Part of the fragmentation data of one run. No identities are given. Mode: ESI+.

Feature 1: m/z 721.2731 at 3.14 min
671.513; 6 | 564.199; 100 | 532.173; 47 | 514.159; 10 | 488.183; 8 | 405.109; 5 | 401.133; 19 | 369.107; 53 | 351.099; 26 | 325.117; 7 | 323.102; 6 | 279.718; 6 | 164.070; 44

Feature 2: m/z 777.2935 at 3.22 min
777.290; 62 | 745.264; 5 | 621.230; 40 | 620.217; 5 | 606.207; 67 | 596.185; 30 | 589.204; 5 | 588.193; 5 | 574.181; 21 | 459.173; 24 | 441.127; 9 | 440.119; 18 | 425.096; 100 | 409.097; 5 | 393.069; 16 | 341.112; 28 | 329.088; 42 | 315.069; 6 | 314.063; 27 | 302.100; 32 | 298.069; 8 | 288.084; 8 | 283.045; 7 | 221.753; 4

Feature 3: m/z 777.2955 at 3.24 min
777.290; 62 | 621.230; 42 | 620.219; 15 | 606.205; 82 | 596.186; 33 | 589.207; 4 | 588.196; 4 | 574.180; 18 | 542.152; 4 | 459.174; 26 | 441.127; 21 | 440.121; 21 | 439.112; 12 | 425.096; 100 | 423.117; 4 | 408.095; 4 | 393.069; 23 | 341.111; 23 | 330.094; 7 | 329.086; 51 | 315.071; 16 | 314.064; 29 | 303.107; 6 | 302.100; 41 | 298.069; 14 | 288.084; 17 | 284.052; 4 | 283.045; 14

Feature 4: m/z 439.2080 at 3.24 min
335.124; 27 | 318.120; 16 | 317.113; 24 | 305.114; 10 | 304.078; 10 | 300.111; 14 | 299.103; 31 | 292.081; 7 | 290.102; 7 | 289.119; 9 | 287.103; 40 | 281.092; 16 | 276.087; 7 | 273.089; 6 | 272.116; 10 | 271.108; 100 | 259.108; 6 | 258.100; 8 | 258.076; 10 | 257.092; 22 | 256.084; 8 | 245.092; 22 | 243.113; 20 | 230.105; 9 | 229.097; 20 | 186.091; 6 | 163.063; 6 | 135.068; 7

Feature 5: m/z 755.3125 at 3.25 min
598.240; 100 | 566.215; 31 | 534.186; 5 | 516.182; 4 | 508.172; 10 | 433.163; 3 | 432.153; 4 | 417.130; 81 | 401.131; 4 | 387.155; 11 | 385.104; 16 | 381.108; 10 | 369.145; 5 | 355.129; 6 | 327.135; 6 | 306.096; 19 | 305.113; 24 | 301.117; 5 | 293.090; 3 | 287.103; 24 | 280.117; 10 | 275.078; 4 | 259.107; 4 | 213.095; 4 | 212.092; 13 | 194.081; 9 | 182.081; 10 | 136.076; 12

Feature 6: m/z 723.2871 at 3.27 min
566.214; 100 | 534.187; 24 | 506.192; 3 | 502.159; 6 | 474.167; 4 | 456.155; 3 | 442.139; 3 | 306.097; 13 | 305.113; 3 | 301.119; 3 | 293.091; 2 | 287.102; 3 | 280.118; 6 | 278.066; 3 | 276.087; 2 | 248.091; 8 | 136.076; 2

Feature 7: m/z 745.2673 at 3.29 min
745.262; 39 | 701.239; 11 | 641.224; 4 | 589.202; 15 | 588.194; 34 | 574.180; 100 | 574.091; 4 | 566.681; 4 | 556.201; 3 | 542.154; 21 | 329.086; 35 | 327.094; 7 | 314.063; 20 | 302.099; 18 | 124.062; 3 | 87.097; 3

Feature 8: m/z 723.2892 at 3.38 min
566.213; 100 | 534.187; 25 | 506.193; 2 | 502.160; 5 | 474.167; 5 | 456.158; 2 | 442.141; 2 | 306.097; 11 | 305.113; 3 | 301.118; 5 | 287.102; 4 | 280.118; 7 | 278.065; 4 | 276.086; 2 | 248.092; 6 | 204.065; 3 | 136.076; 2

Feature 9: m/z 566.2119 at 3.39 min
566.214; 100 | 534.187; 58 | 519.164; 2 | 516.183; 2 | 506.194; 7 | 502.159; 10 | 488.183; 2 | 484.151; 2 | 474.169; 8 | 456.158; 8 | 444.152; 2 | 442.141; 6 | 396.135; 3 | 306.096; 21 | 301.119; 8 | 293.090; 6 | 287.103; 2 | 280.116; 4 | 278.066; 8 | 276.087; 6 | 275.080; 2 | 259.108; 2 | 248.092; 16 | 241.097; 2 | 234.076; 5 | 227.083; 2 | 163.039; 10 | 136.076; 4

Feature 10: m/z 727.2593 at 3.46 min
727.258; 100 | 572.204; 4 | 571.193; 53 | 570.184; 66 | 556.171; 40 | 540.175; 5 | 539.166; 66 | 524.142; 25 | 512.178; 18 | 496.182; 4 | 495.178; 17 | 482.167; 4 | 480.153; 79 | 463.148; 5 | 458.665; 4 | 452.158; 6 | 423.115; 6 | 421.099; 18 | 391.090; 21 | 377.113; 5 | 357.104; 4 | 347.101; 13 | 336.093; 3 | 332.077; 5 | 331.070; 4 | 278.872; 3 | 177.055; 5 | 172.073; 21

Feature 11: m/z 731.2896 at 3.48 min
731.284; 12 | 699.265; 6 | 458.168; 4 | 391.150; 8 | 364.141; 11 | 361.080; 21 | 330.099; 2 | 317.089; 2 | 234.074; 100 | 179.055; 14

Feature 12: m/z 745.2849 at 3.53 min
745.293; 100 | 701.321; 40 | 641.293; 8 | 621.293; 6 | 597.303; 29 | 589.204; 10 | 588.197; 25 | 574.177; 65 | 542.151; 10 | 527.224; 7 | 498.227; 5 | 409.185; 8 | 335.197; 5 | 329.088; 17 | 314.064; 24 | 302.099; 5 | 248.087; 5 | 241.032; 5 | 172.074; 9 | 89.087; 4

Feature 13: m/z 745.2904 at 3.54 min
745.300; 74 | 731.438; 3 | 701.318; 22 | 641.293; 16 | 597.301; 22 | 589.206; 7 | 588.192; 7 | 574.181; 51 | 560.189; 4 | 542.249; 6 | 542.156; 6 | 435.161; 4 | 405.163; 3 | 372.697; 3 | 329.087; 17 | 314.063; 14 | 302.097; 4 | 283.045; 4 | 248.089; 100 | 230.189; 3 | 172.073; 7

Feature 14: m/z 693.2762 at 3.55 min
341.148; 8 | 336.131; 5 | 327.132; 2 | 318.121; 23 | 309.123; 8 | 304.104; 2 | 300.110; 22 | 289.117; 2 | 287.102; 11 | 272.115; 12 | 271.107; 6 | 258.100; 9 | 245.092; 4 | 244.120; 6 | 243.113; 2 | 230.105; 9 | 204.066; 100 | 172.039; 18 | 108.081; 6

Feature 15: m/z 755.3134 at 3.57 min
550.218; 19 | 518.190; 15 | 389.170; 12 | 387.155; 25 | 357.144; 68 | 355.129; 69 | 341.114; 13 | 335.123; 17 | 329.149; 15 | 327.134; 24 | 325.118; 41 | 323.103; 42 | 319.128; 42 | 301.118; 31 | 299.139; 15 | 297.123; 18 | 296.115; 14 | 295.108; 53 | 271.144; 8 | 271.107; 23 | 267.112; 18 | 243.112; 15 | 241.098; 8 | 239.117; 8 | 212.092; 82 | 194.081; 100 | 182.081; 41 | 152.071; 18

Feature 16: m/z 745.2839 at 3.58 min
745.294; 100 | 701.308; 17 | 698.975; 7 | 597.305; 12 | 589.202; 24 | 588.196; 12 | 578.172; 7 | 574.182; 69 | 557.177; 8 | 542.152; 9 | 423.112; 6 | 422.110; 7 | 391.088; 11 | 390.080; 5 | 363.095; 11 | 357.112; 6 | 347.100; 7 | 346.092; 8 | 329.087; 19 | 314.063; 23 | 309.084; 6 | 291.260; 5 | 283.044; 6 | 249.209; 5 | 248.089; 44 | 179.055; 10 | 172.073; 6 | 110.917; 5

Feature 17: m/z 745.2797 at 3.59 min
701.312; 23 | 691.352; 7 | 641.295; 13 | 602.328; 8 | 597.299; 9 | 588.190; 22 | 578.174; 78 | 574.179; 100 | 542.153; 11 | 470.915; 6 | 423.119; 41 | 422.109; 41 | 421.100; 14 | 391.091; 76 | 390.081; 45 | 378.118; 13 | 363.095; 11 | 347.101; 29 | 346.093; 28 | 332.077; 29 | 331.069; 9 | 329.087; 33 | 314.064; 26 | 305.089; 6 | 248.090; 51 | 179.055; 29 | 90.917; 6 | 76.887; 5

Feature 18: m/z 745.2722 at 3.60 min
703.108; 6 | 701.316; 7 | 597.308; 8 | 589.203; 9 | 588.197; 9 | 578.176; 100 | 574.179; 41 | 552.654; 5 | 542.155; 7 | 423.115; 47 | 422.109; 35 | 421.101; 8 | 407.086; 17 | 391.090; 51 | 390.083; 42 | 389.286; 5 | 363.096; 21 | 347.102; 17 | 346.093; 10 | 332.077; 16 | 331.069; 9 | 329.087; 19 | 283.044; 5 | 273.109; 4 | 248.090; 14 | 215.106; 4 | 179.056; 21 | 172.073; 6

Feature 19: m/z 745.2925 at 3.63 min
745.302; 100 | 701.317; 36 | 641.293; 28 | 597.302; 33 | 578.171; 8 | 574.175; 33 | 542.249; 18 | 391.173; 6 | 329.087; 6 | 314.062; 5 | 248.090; 18 | 223.800; 5 | 222.009; 5 | 85.960; 3

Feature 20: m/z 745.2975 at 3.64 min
745.300; 100 | 701.315; 41 | 641.295; 21 | 597.304; 20 | 574.181; 9 | 542.244; 17 | 527.224; 10 | 452.253; 6 | 386.373; 5 | 378.114; 5 | 275.126; 6 | 248.089; 19 | 231.050; 6 | 174.126; 5 | 117.835; 4 | 110.032; 4 | 91.990; 5

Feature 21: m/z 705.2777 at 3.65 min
548.203; 100 | 531.175; 19 | 516.177; 54 | 486.167; 7 | 472.184; 7 | 442.176; 5 | 427.156; 4 | 409.686; 3 | 399.117; 7 | 373.213; 4 | 373.167; 4 | 369.110; 4 | 367.094; 6 | 313.224; 3 | 233.116; 9 | 215.895; 4 | 215.107; 17 | 187.112; 7 | 173.096; 7 | 161.095; 3 | 150.092; 20 | 121.065; 4 | 107.999; 3 | 105.070; 3 | 91.909; 3

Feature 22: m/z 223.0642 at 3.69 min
223.064; 100 | 207.032; 11 | 186.762; 9 | 164.082; 12 | 153.590; 9 | 83.524; 8

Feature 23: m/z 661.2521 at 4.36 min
661.252; 52 | 619.241; 100 | 618.232; 10 | 587.213; 8 | 559.219; 41 | 531.227; 4 | 500.171; 2 | 472.173; 12 | 457.150; 2 | 431.171; 3 | 92.949; 2

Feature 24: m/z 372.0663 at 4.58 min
327.008; 6 | 251.000; 17 | 174.992; 34 | 98.984; 100

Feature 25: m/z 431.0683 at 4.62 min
415.037; 16 | 344.977; 100 | 326.965; 2 | 91.057; 86

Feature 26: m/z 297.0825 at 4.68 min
283.030; 100 | 281.051; 41 | 277.714; 4 | 266.999; 36 | 250.938; 26 | 232.927; 48 | 225.043; 6 | 204.933; 18 | 176.939; 5 | 165.027; 3 | 158.927; 5 | 109.003; 3 | 91.057; 8 | 84.960; 6

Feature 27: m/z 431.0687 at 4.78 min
415.036; 15 | 344.977; 100 | 133.065; 12 | 114.073; 3 | 93.037; 2 | 91.057; 77

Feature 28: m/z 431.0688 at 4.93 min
415.037; 22 | 367.991; 2 | 344.977; 100 | 326.966; 2 | 93.037; 2 | 91.057; 89

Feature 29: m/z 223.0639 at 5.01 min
223.064; 100 | 207.033; 12 | 164.120; 13 | 164.082; 59 | 158.972; 25 | 149.024; 14 | 140.962; 20 | 107.094; 11 | 107.086; 17 | 96.972; 11 | 89.899; 11

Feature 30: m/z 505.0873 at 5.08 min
489.058; 2 | 418.996; 100 | 402.964; 18 | 400.985; 8 | 167.055; 31 | 149.045; 10 | 91.057; 36

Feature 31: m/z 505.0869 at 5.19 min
489.056; 4 | 418.995; 100 | 402.964; 17 | 400.984; 10 | 344.977; 5 | 167.056; 38 | 149.045; 15 | 91.057; 42

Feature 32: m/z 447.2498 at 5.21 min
447.251; 100 | 429.350; 3 | 410.776; 3 | 389.209; 96 | 355.188; 3 | 335.258; 16 | 297.146; 6 | 219.934; 3 | 169.026; 4 | 165.102; 4 | 113.000; 4 | 109.101; 3 | 105.070; 3 | 95.086; 3 | 81.070; 3

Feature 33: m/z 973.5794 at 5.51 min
829.834; 3 | 806.545; 3 | 636.727; 3 | 504.406; 2 | 487.296; 21 | 484.270; 5 | 431.234; 37 | 424.250; 15 | 424.003; 3 | 375.172; 100 | 364.229; 10 | 319.109; 47 | 318.221; 4 | 263.046; 21 | 261.130; 3 | 193.903; 3 | 181.817; 3 | 97.128; 2

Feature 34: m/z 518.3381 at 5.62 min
518.337; 9 | 487.297; 26 | 431.235; 46 | 375.172; 100 | 319.110; 38 | 263.047; 18

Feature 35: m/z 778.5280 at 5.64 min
666.516; 5 | 621.473; 4 | 589.446; 13 | 388.291; 4 | 387.291; 3 | 332.267; 6 | 331.263; 6 | 295.191; 3 | 277.180; 14 | 249.185; 2 | 231.174; 3 | 184.073; 100 | 175.148; 3 | 169.026; 3 | 147.117; 2 | 137.060; 11 | 135.117; 2 | 125.000; 8 | 119.086; 2 | 113.000; 3 | 111.044; 2 | 95.086; 2 | 93.070; 3 | 86.097; 13 | 81.070; 2

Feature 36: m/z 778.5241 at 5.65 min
666.514; 5 | 621.474; 6 | 589.447; 18 | 388.293; 4 | 387.290; 3 | 332.266; 6 | 331.262; 6 | 295.191; 4 | 277.179; 17 | 249.185; 3 | 231.175; 3 | 203.180; 3 | 184.073; 100 | 175.148; 3 | 147.117; 2 | 137.060; 14 | 125.000; 6 | 119.086; 3 | 113.000; 3 | 111.044; 3 | 95.086; 4 | 93.070; 3 | 86.097; 14 | 81.070; 5

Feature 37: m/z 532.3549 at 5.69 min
532.353; 20 | 487.298; 26 | 431.236; 39 | 375.173; 100 | 319.110; 43 | 263.047; 24 | 213.076; 6

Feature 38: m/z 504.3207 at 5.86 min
487.296; 31 | 431.234; 52 | 375.171; 100 | 319.109; 42 | 263.046; 27 | 185.879; 6 | 164.158; 6

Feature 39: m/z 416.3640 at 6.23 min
416.365; 57 | 206.126; 3 | 205.123; 3 | 192.110; 3 | 191.107; 26 | 178.095; 4 | 177.091; 8 | 164.084; 5 | 152.082; 9 | 151.076; 100 | 150.068; 20 | 123.081; 4 | 122.073; 3

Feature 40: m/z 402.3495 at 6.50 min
402.349; 100 | 192.114; 3 | 191.107; 4 | 177.091; 72 | 163.075; 9 | 150.068; 13 | 149.060; 3 | 138.068; 34 | 137.060; 54 | 136.052; 21 | 121.065; 3 | 108.057; 3 | 83.086; 3

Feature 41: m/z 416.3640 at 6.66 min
416.365; 65 | 205.122; 3 | 191.107; 26 | 177.091; 5 | 164.083; 4 | 152.083; 9 | 151.075; 100 | 150.068; 20 | 123.080; 3 | 122.073; 3

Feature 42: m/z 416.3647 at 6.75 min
416.365; 78 | 191.107; 27 | 177.090; 5 | 164.083; 6 | 152.083; 8 | 151.075; 100 | 150.068; 23 | 135.080; 2 | 123.080; 2 | 122.073; 4

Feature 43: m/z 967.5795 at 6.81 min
967.587; 19 | 935.554; 49 | 689.281; 54 | 657.255; 100 | 646.258; 8 | 629.259; 69 | 615.246; 46 | 597.236; 46 | 587.249; 56 | 586.244; 15 | 569.238; 18 | 559.254; 6 | 555.224; 25 | 537.212; 16 | 527.229; 21 | 509.217; 17 | 500.243; 13 | 499.238; 7 | 477.228; 8 | 476.217; 19 | 390.218; 7 | 327.168; 6 | 325.156; 29 | 303.097; 12 | 267.149; 17 | 265.133; 13 | 253.134; 6 | 239.154; 7

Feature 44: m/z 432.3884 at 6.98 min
432.388; 100 | 251.166; 3 | 206.126; 6 | 178.216; 3 | 167.098; 15 | 167.071; 5 | 166.095; 44 | 165.090; 40 | 164.083; 20 | 82.015; 3

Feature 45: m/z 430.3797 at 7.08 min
430.380; 77 | 205.122; 10 | 166.095; 2 | 165.091; 100 | 164.083; 51 | 136.088; 8

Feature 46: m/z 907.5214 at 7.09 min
629.223; 43 | 628.217; 21 | 601.236; 3 | 600.218; 3 | 597.194; 15 | 596.190; 3 | 569.275; 4 | 569.203; 100 | 541.209; 13 | 496.171; 11 | 495.165; 8 | 441.192; 3 | 369.933; 2 | 262.282; 2

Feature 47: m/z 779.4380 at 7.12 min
757.239; 4 | 706.190; 4 | 667.453; 100 | 394.672; 4 | 387.292; 5 | 332.209; 3 | 331.264; 13 | 289.133; 4 | 203.838; 3 | 137.059; 3 | 81.070; 4

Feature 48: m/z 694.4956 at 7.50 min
663.456; 28 | 607.391; 50 | 551.329; 48 | 495.266; 100 | 439.203; 46 | 383.141; 30 | 327.078; 13 | 171.907; 3 | 90.114; 2

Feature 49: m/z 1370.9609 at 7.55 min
973.125; 4 | 955.147; 3 | 784.471; 3 | 708.508; 3 | 664.456; 42 | 663.454; 46 | 608.395; 33 | 607.394; 34 | 597.590; 2 | 552.331; 29 | 551.327; 49 | 496.269; 43 | 495.339; 4 | 495.266; 100 | 440.208; 27 | 439.203; 55 | 384.145; 9 | 383.142; 25 | 327.078; 4 | 91.909; 3

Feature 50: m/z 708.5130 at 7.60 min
663.454; 36 | 607.391; 58 | 596.473; 12 | 551.329; 56 | 495.266; 100 | 439.203; 59 | 383.141; 39 | 327.078; 16 | 134.982; 11

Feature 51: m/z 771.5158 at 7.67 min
771.514; 27 | 719.135; 4 | 677.535; 5 | 659.524; 69 | 365.268; 49 | 347.259; 100 | 329.246; 8 | 263.200; 4 | 195.003; 67 | 185.077; 4 | 184.074; 41 | 109.101; 5 | 95.086; 5 | 82.095; 3 | 81.070; 5 | 79.102; 3

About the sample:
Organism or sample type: Cucumis melo (melon)
Acquired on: Q Exactive
Sample: treatment: Pseudomonas chlororaphis 1606 alone; material: leaves; time: 5 days
Project: bacterized leaves
Keywords: Leaves changes after bacterization
